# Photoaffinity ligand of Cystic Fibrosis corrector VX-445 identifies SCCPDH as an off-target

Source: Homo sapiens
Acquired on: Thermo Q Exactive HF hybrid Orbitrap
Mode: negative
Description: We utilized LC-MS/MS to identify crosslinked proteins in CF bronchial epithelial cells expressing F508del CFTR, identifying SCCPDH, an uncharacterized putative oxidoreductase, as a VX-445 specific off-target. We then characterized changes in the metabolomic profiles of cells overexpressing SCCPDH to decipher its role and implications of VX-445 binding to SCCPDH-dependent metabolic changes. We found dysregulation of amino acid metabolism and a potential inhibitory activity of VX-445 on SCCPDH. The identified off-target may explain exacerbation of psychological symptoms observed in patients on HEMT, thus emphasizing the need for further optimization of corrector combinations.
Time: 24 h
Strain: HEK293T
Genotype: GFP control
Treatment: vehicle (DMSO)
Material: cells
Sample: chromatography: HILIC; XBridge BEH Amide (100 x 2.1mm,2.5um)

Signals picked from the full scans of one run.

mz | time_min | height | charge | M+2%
94.981 | 3.88 | 8.1e4 | - | -
170.987 | 3.89 | 6.5e4 | - | -
180.973 | 3.89 | 2.7e4 | - | -
190.928 | 3.90 | 1.2e5 | - | -
286.996 | 3.90 | 3.6e4 | - | -
115.020 | 3.90 | 2.8e4 | - | -
212.998 | 3.90 | 2.5e4 | - | -
303.095 | 3.90 | 2.4e4 | - | -
301.012 | 3.91 | 3.2e4 | - | -
401.005 | 3.92 | 4.5e4 | - | -
236.999 | 3.92 | 3.0e4 | - | -
134.865 | 3.92 | 9.4e4 | - | -
146.938 | 3.92 | 8.1e4 | - | -
146.965 | 3.92 | 3.7e4 | - | -
283.001 | 3.93 | 3.4e4 | - | -
152.996 | 3.93 | 5.1e4 | - | -
415.021 | 3.93 | 3.2e4 | - | -
164.996 | 3.93 | 2.9e4 | - | -
175.024 | 3.94 | 3.0e4 | - | -
369.035 | 3.94 | 2.7e4 | - | -
98.907 | 3.94 | 2.5e4 | - | -
174.998 | 3.94 | 2.4e4 | - | -
92.996 | 3.95 | 1.4e5 | - | -
215.023 | 3.95 | 1.1e5 | - | -
176.997 | 3.95 | 5.4e4 | - | -
192.928 | 3.95 | 3.4e4 | - | -
116.995 | 3.95 | 3.3e4 | - | -
146.923 | 3.95 | 2.6e4 | - | -
276.991 | 3.95 | 4.1e4 | - | -
467.013 | 3.95 | 2.5e4 | - | -
136.964 | 3.95 | 2.5e4 | - | -
136.862 | 3.96 | 8.2e4 | - | -
130.992 | 3.96 | 5.8e4 | - | -
501.036 | 3.96 | 2.5e4 | - | -
134.864 | 3.96 | 1.7e5 | - | -
144.991 | 3.96 | 8.4e4 | - | -
144.041 | 3.96 | 5.9e4 | - | -
218.988 | 3.96 | 3.9e4 | - | -
255.026 | 3.96 | 3.3e4 | - | -
159.007 | 3.96 | 3.3e4 | - | -
